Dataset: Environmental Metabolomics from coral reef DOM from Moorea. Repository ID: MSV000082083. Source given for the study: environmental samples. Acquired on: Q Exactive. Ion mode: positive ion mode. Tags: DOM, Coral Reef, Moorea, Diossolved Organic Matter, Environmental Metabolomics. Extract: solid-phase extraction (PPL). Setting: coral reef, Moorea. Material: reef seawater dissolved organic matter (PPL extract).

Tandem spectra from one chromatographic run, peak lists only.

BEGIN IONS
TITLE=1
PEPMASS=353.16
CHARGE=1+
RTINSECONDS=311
87.044 25
99.044 100
117.055 65
157.101 15
159.081 15
173.096 17
187.075 15
187.112 17
215.107 19
229.123 18
233.117 15
247.134 15
257.117 24
271.133 20
275.127 21
289.144 26
303.125 15
317.139 23
321.143 25
335.151 31
336.146 16
353.163 46
END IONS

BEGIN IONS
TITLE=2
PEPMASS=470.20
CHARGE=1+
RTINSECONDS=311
84.080 46
85.084 74
99.099 66
100.102 69
114.118 53
127.121 47
142.141 45
156.156 58
183.176 71
184.179 76
285.262 88
286.266 53
303.272 59
310.142 43
315.109 44
383.229 90
389.161 50
401.240 66
403.140 49
417.151 48
435.168 100
447.349 49
END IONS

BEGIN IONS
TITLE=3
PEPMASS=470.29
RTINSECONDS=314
84.080 41
85.084 63
99.099 48
100.102 66
114.118 40
115.121 39
156.157 39
183.176 55
184.178 45
285.262 100
286.264 52
303.273 67
310.141 51
357.134 41
383.230 88
384.233 55
389.160 52
401.240 74
402.242 45
417.151 53
435.169 60
447.349 52
END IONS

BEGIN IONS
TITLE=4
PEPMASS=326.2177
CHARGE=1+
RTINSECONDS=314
83.049 2
89.060 51
101.060 7
115.075 100
127.075 24
131.070 2
133.086 24
177.112 20
277.165 31
309.191 3
END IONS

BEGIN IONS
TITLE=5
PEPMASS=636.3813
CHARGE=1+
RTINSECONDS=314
87.044 8
89.060 45
117.055 100
131.071 2
133.086 30
161.081 11
177.112 9
END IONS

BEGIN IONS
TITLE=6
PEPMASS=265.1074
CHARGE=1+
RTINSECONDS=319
93.070 2
105.070 2
143.049 2
145.101 2
149.024 100
159.081 3
159.117 2
161.060 5
163.076 2
173.096 2
187.112 2
189.055 5
201.128 2
205.085 3
205.122 3
207.066 30
219.101 2
219.137 2
233.094 7
247.095 3
247.132 3
265.108 30
END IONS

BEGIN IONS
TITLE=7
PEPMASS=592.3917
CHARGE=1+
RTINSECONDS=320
81.070 5
87.044 13
89.060 100
99.081 24
113.096 3
131.071 4
133.086 71
143.107 5
151.097 2
177.113 20
195.123 4
231.160 4
239.149 3
283.176 5
327.202 2
447.348 2
575.365 21
END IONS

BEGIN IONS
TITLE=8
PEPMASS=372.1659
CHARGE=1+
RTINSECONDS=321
203.107 23
216.175 21
217.087 26
231.103 37
245.118 26
249.112 25
259.097 41
263.128 27
273.115 21
277.108 47
277.144 24
291.123 49
291.159 29
295.118 30
305.102 40
309.133 56
319.118 34
319.155 42
323.113 41
337.128 100
337.166 50
355.139 69
END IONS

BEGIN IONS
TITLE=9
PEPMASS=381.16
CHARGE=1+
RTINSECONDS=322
152.071 22
157.102 22
159.081 23
164.071 24
201.091 29
211.113 26
215.107 29
229.123 29
243.102 29
257.116 29
271.133 25
275.129 22
285.113 31
299.128 29
303.124 35
317.139 32
321.136 28
335.151 26
345.134 29
349.137 40
363.143 46
381.155 100
END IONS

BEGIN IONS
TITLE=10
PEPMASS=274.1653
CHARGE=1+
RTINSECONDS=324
83.049 2
97.065 2
100.076 100
111.044 12
115.076 26
132.102 7
143.070 3
164.107 10
166.123 4
179.071 2
179.107 2
182.154 3
192.102 39
207.102 3
210.113 21
214.144 8
221.118 2
225.076 3
239.128 4
242.139 33
257.103 2
274.166 10
END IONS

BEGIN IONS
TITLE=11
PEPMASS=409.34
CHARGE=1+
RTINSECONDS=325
87.044 73
109.065 79
183.117 79
225.129 76
253.123 70
271.134 70
285.115 85
285.146 81
299.129 75
313.143 87
319.286 99
327.160 90
331.121 84
331.155 71
337.296 73
345.136 74
345.172 72
373.168 95
377.128 86
377.171 98
391.134 100
391.182 71
END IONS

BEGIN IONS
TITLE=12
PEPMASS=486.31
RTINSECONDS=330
163.076 35
227.107 34
257.118 37
285.112 35
299.128 37
313.107 42
327.123 45
331.118 36
345.134 42
359.113 35
359.150 40
373.128 64
373.167 36
387.144 38
391.139 40
405.150 54
419.130 75
423.167 38
433.141 48
437.142 60
447.347 42
451.156 100
END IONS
